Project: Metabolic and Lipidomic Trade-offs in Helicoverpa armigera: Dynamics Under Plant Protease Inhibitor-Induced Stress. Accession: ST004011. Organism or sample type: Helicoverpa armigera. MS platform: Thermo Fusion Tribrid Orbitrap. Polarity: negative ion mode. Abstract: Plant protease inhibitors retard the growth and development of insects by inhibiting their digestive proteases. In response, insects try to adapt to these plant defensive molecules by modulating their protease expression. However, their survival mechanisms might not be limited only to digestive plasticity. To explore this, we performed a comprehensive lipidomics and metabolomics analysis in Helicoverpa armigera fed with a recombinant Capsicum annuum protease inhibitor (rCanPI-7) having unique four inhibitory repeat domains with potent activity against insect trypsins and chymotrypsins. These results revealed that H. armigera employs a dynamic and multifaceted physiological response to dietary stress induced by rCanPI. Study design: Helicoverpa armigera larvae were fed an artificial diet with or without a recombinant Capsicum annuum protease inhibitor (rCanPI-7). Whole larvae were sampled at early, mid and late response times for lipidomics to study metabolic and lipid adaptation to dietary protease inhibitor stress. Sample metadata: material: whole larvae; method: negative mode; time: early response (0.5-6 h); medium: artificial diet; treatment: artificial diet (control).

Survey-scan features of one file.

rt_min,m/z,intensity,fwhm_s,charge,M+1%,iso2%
6.07,552.8762,1.1e4,46,-,-,-
6.07,395.9081,8.5e3,55,-,-,-
6.10,919.4737,2.1e4,48,1,50,-
6.10,757.4528,1.2e4,12,-,-,-
6.10,510.9882,9.2e3,40,-,-,-
6.10,594.8538,8.6e3,65,-,-,-
6.16,477.3040,4.6e4,32,-,-,-
6.16,490.3299,2.1e4,16,1,24,-
6.16,240.9285,1.6e4,169,-,-,-
6.16,494.3249,1.3e4,16,-,-,-
6.16,546.9463,8.4e3,37,-,-,-
6.19,402.3009,3.2e4,14,1,32,-
6.19,380.1659,1.5e4,30,-,-,-
6.19,891.5253,1.1e4,12,1,67,-
6.22,701.5110,2.6e4,26,1,56,-
6.22,569.3843,1.4e4,21,1,43,-
6.22,720.5248,1.3e4,13,-,-,-
6.22,390.8803,1.0e4,112,-,-,-
6.22,645.3050,9.0e3,18,-,-,-
6.25,408.1605,2.5e4,26,-,-,-
6.25,577.3173,1.8e4,13,1,29,-
6.25,478.3073,1.4e4,22,-,-,-
6.25,366.8743,1.1e4,76,-,-,-
6.25,823.4667,1.1e4,21,-,-,-
6.25,889.5100,9.2e3,12,-,-,-
6.25,528.8520,9.0e3,39,-,-,-
6.25,819.4353,8.4e3,21,-,-,-
6.28,502.8491,1.6e4,69,-,-,-
6.30,333.9378,2.2e4,108,-,-,-
6.30,369.3006,1.8e4,12,-,-,-
6.30,637.4320,1.5e4,15,1,34,-
6.30,723.5534,1.1e4,30,1,54,-
6.30,596.8396,8.4e3,101,-,-,-
6.33,238.9314,5.1e4,171,-,-,-
6.33,436.8766,3.2e4,71,-,-,-
6.33,380.3166,3.0e4,13,1,32,-
6.33,599.3949,2.5e4,10,1,31,-
6.33,565.3742,2.2e4,15,1,52,-
6.33,564.9362,1.0e4,44,-,-,-
6.36,485.3479,1.6e4,17,-,-,-
6.36,555.3451,9.8e3,22,-,-,-
6.39,551.3289,5.5e4,15,1,33,38
6.39,675.3348,4.4e4,12,1,45,-
6.39,643.2645,1.8e4,10,-,-,-
6.39,638.8240,1.5e4,46,-,-,-
6.39,391.8963,9.9e3,68,-,-,-
6.39,595.8585,9.1e3,41,-,-,-
6.39,677.5108,8.6e3,22,-,-,-
6.42,640.8390,2.6e4,48,-,-,-
6.42,458.8682,2.0e4,105,-,-,-
6.42,515.3521,1.5e4,13,1,39,-
6.42,360.9738,1.2e4,68,-,-,-
6.42,637.4683,9.6e3,45,-,-,-
6.44,567.2608,1.8e4,15,-,-,-
6.44,706.8112,1.2e4,43,-,-,-
6.44,840.7893,9.0e3,34,-,-,-
6.47,483.2782,5.0e4,17,1,28,-
6.47,635.4163,3.3e4,13,1,38,-
6.47,401.9250,2.5e4,80,-,-,-
6.47,511.3636,1.7e4,22,1,48,-
6.47,1009.5885,1.2e4,10,1,76,-
6.47,926.5372,1.1e4,40,1,55,-
6.47,644.8513,1.1e4,46,-,-,-
6.50,718.8553,3.6e4,59,1,22,-
6.50,589.9008,3.0e4,171,1,41,-
6.50,428.3167,2.5e4,17,1,37,-
6.50,475.3386,2.4e4,13,1,42,-
6.50,605.8875,2.0e4,46,-,-,-
6.50,265.9504,1.3e4,112,-,-,-
6.50,712.8386,1.0e4,37,-,-,-
6.50,571.4001,9.5e3,10,-,-,-
6.52,521.9132,3.7e4,167,-,-,-
6.52,587.3591,2.2e4,10,1,32,-
6.52,498.9152,1.8e4,192,-,-,-
6.52,364.8773,1.6e4,103,-,-,-
6.52,776.8140,1.4e4,44,-,-,-
6.52,632.9235,9.8e3,44,-,-,-
6.52,620.4247,9.0e3,22,-,-,-
6.55,646.8560,6.6e4,62,-,-,-
6.55,444.8906,4.1e4,108,-,-,-
6.55,568.8398,3.1e4,46,-,-,-
6.55,469.9125,3.0e4,71,-,-,-
6.55,657.8882,1.7e4,66,-,-,-
6.55,662.8287,1.7e4,41,-,-,-
6.55,808.8334,1.3e4,44,-,-,-
6.55,435.8935,9.9e3,59,-,-,-
6.58,376.9032,3.3e4,110,-,-,-
6.58,368.3167,3.0e4,14,-,-,-
6.58,731.5467,1.1e4,59,1,42,-
6.58,758.7673,8.5e3,87,-,-,-
6.61,701.3507,8.3e4,19,1,43,-
6.61,604.3635,4.0e4,16,1,34,-
6.61,874.5446,3.6e4,20,1,46,-
6.61,669.2804,3.6e4,14,1,39,-
6.61,580.8651,3.5e4,71,-,-,-
6.61,770.4978,3.4e4,41,1,42,-
6.61,782.8308,3.2e4,43,-,-,-
6.61,541.3678,2.7e4,14,1,29,-
6.61,537.9000,2.4e4,53,-,-,-
6.61,786.8428,2.4e4,39,1,22,-
6.61,648.8525,2.3e4,62,-,-,-
6.61,636.8275,2.1e4,50,-,-,-
6.61,432.8647,2.0e4,103,-,-,-
6.61,708.8266,2.0e4,43,-,-,-
6.61,704.8150,1.8e4,52,-,-,-
6.61,772.8020,1.3e4,43,-,-,-
6.61,372.3116,1.3e4,14,-,-,-
6.61,679.4165,1.3e4,43,-,-,-
6.61,786.4927,1.3e4,20,1,41,-
6.61,298.8870,1.3e4,69,3,38,-
6.61,591.4527,1.2e4,26,-,-,-
6.61,496.9488,1.2e4,48,-,-,-
6.61,730.8156,1.1e4,48,-,-,-
6.61,428.9611,1.1e4,60,-,-,-
6.61,575.8631,1.1e4,60,-,-,-
6.61,655.3609,9.2e3,12,-,-,-
6.61,651.8710,8.9e3,62,-,-,-
6.61,292.9865,8.6e3,98,-,-,-
6.64,714.8434,5.7e4,59,1,14,-
6.64,792.8596,4.1e4,43,1,17,-
6.64,500.8522,2.8e4,48,-,-,-
6.64,526.8556,2.1e4,93,-,-,-
6.64,594.8424,2.0e4,71,-,-,-
6.64,619.4213,1.9e4,20,-,-,-
6.64,850.8182,1.8e4,36,-,-,-
6.64,570.8364,1.8e4,48,-,-,-
6.64,362.2828,1.7e4,12,-,-,-
6.64,734.8288,1.2e4,39,-,-,-
6.64,928.8344,1.2e4,26,-,-,-
6.64,459.8837,1.1e4,71,-,-,-
6.64,784.8278,1.0e4,55,-,-,-
6.64,612.4324,9.2e3,45,3,62,-
6.67,860.8469,2.0e4,41,-,-,-
6.67,434.8618,1.6e4,78,-,-,-
6.67,527.8707,1.3e4,55,-,-,-
6.67,854.8299,1.2e4,37,-,-,-
6.67,673.8752,1.1e4,37,-,-,-
6.70,721.5374,4.3e4,14,1,45,-
6.70,579.8720,1.2e4,64,-,-,-
6.70,574.8481,1.1e4,48,-,-,-
6.70,438.8736,1.1e4,80,-,-,-
6.70,844.8011,9.6e3,32,-,-,-
6.70,815.3913,8.7e3,47,-,-,-
6.73,596.3930,2.6e4,14,1,35,-
6.73,747.4039,9.6e3,45,-,-,-
6.76,873.2286,2.9e4,12,1,36,-
6.76,703.5271,2.5e4,26,1,62,-
6.76,300.2622,2.5e4,28,-,-,-
6.76,550.2816,2.4e4,11,-,-,-
6.76,659.2378,2.0e4,11,1,31,-
6.76,727.2251,1.4e4,12,-,-,-
6.76,637.4324,1.3e4,16,-,-,-
6.76,465.3235,1.2e4,9,-,-,-
6.76,931.1868,1.1e4,9,-,-,-
6.79,669.2665,7.8e4,18,1,32,-
6.79,737.2540,5.7e4,18,1,30,-
6.79,805.2414,3.6e4,20,1,39,-
6.79,523.2626,2.2e4,14,1,30,35
6.79,941.2158,2.1e4,12,1,41,-
6.79,591.2503,1.4e4,11,-,-,-
6.79,1009.2031,1.4e4,11,1,43,-
6.79,367.2463,1.3e4,23,-,-,-
6.79,795.2125,1.2e4,11,-,-,-
6.79,897.6489,9.1e3,11,-,-,-
6.81,499.3637,6.3e4,18,1,31,-
6.81,821.4514,1.8e4,18,1,66,-
6.81,500.3951,1.7e4,16,-,-,-
6.81,699.4953,9.4e3,23,-,-,-
6.81,799.2239,9.3e3,9,-,-,-
6.84,611.4289,2.4e4,47,-,-,-
6.84,591.3205,1.7e4,12,-,-,-
6.84,356.1662,1.6e4,7,-,-,-
6.87,709.4896,6.1e4,25,1,40,-
6.87,711.5054,6.0e4,12,1,43,-
6.87,707.4738,4.7e4,16,1,34,-
6.87,559.3072,4.5e4,23,-,-,-
6.87,494.3333,3.8e4,11,1,24,-
6.87,473.2822,3.2e4,43,-,-,-
6.87,856.5341,3.1e4,39,1,46,-
6.87,627.2946,2.5e4,21,1,35,-
6.87,381.1610,2.1e4,16,-,-,-
6.87,551.3047,1.9e4,16,1,51,-
6.87,401.1586,1.1e4,14,-,-,-
6.87,725.4846,1.0e4,28,-,-,-
6.87,593.3670,1.0e4,16,-,-,-
6.87,478.3307,9.8e3,14,-,-,-
6.90,371.1528,4.8e4,14,-,-,-
6.90,338.1970,4.7e4,50,-,-,-
6.90,693.4947,3.7e4,11,1,40,-
6.90,594.3955,3.1e4,9,1,43,-
6.90,353.1635,2.7e4,12,-,-,-
6.90,691.4786,2.7e4,21,1,41,-
6.90,699.4606,2.6e4,28,1,64,32
6.90,726.4794,2.5e4,11,1,40,-
6.90,697.4441,2.2e4,18,1,51,-
6.90,724.4637,2.1e4,12,1,56,-
6.90,502.3761,2.1e4,12,1,28,-
6.90,701.4765,2.0e4,12,-,-,-
6.90,695.2822,1.8e4,14,1,38,-
6.90,442.1661,1.8e4,12,-,-,-
